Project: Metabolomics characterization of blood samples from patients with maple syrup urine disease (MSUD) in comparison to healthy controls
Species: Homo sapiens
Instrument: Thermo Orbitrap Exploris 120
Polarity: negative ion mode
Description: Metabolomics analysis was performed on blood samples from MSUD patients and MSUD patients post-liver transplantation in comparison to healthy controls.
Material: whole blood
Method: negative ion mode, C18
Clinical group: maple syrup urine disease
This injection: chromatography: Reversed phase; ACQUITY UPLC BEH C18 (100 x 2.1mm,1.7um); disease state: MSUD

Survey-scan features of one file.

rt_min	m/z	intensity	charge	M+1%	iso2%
0.56	347.003	4.1e5	-	-	-
0.56	328.901	4.1e5	-	-	-
0.56	418.974	3.7e5	-	-	-
0.56	178.973	3.3e5	-	-	-
0.56	410.904	3.0e5	-	-	-
0.56	229.069	2.9e5	-	-	-
0.56	305.023	2.9e5	-	-	-
0.56	104.954	2.9e5	-	-	-
0.56	671.083	2.6e5	-	-	-
0.56	687.056	2.6e5	-	-	-
0.56	284.099	2.4e5	-	-	-
0.56	316.723	2.2e5	-	-	-
0.56	353.006	1.8e5	-	-	-
0.56	304.856	1.7e5	-	-	-
0.56	230.923	1.7e5	-	-	-
0.56	403.000	1.7e5	-	-	-
0.56	156.987	1.6e5	-	-	-
0.56	408.967	1.4e5	-	-	-
0.56	362.815	1.3e5	-	-	-
0.56	157.012	1.3e5	-	-	-
0.56	332.697	1.3e5	-	-	-
0.56	230.047	1.3e5	-	-	-
0.56	182.835	1.2e5	-	-	-
0.56	198.976	1.2e5	-	-	-
0.56	170.044	1.1e5	-	-	-
0.56	184.002	1.1e5	-	-	-
0.56	340.767	1.1e5	-	-	-
0.56	251.989	1.1e5	-	-	-
0.56	324.890	1.0e5	-	-	-
0.56	229.012	1.0e5	-	-	-
0.56	176.010	1.0e5	-	-	-
0.56	315.095	9.8e4	-	-	-
0.56	147.019	9.4e4	-	-	-
0.56	516.951	9.4e4	-	-	-
0.56	148.980	9.0e4	-	-	-
0.56	298.752	8.8e4	-	-	-
0.56	172.002	8.8e4	-	-	-
0.56	374.841	8.1e4	-	-	-
0.56	270.916	8.0e4	-	-	-
0.56	201.017	7.7e4	-	-	-
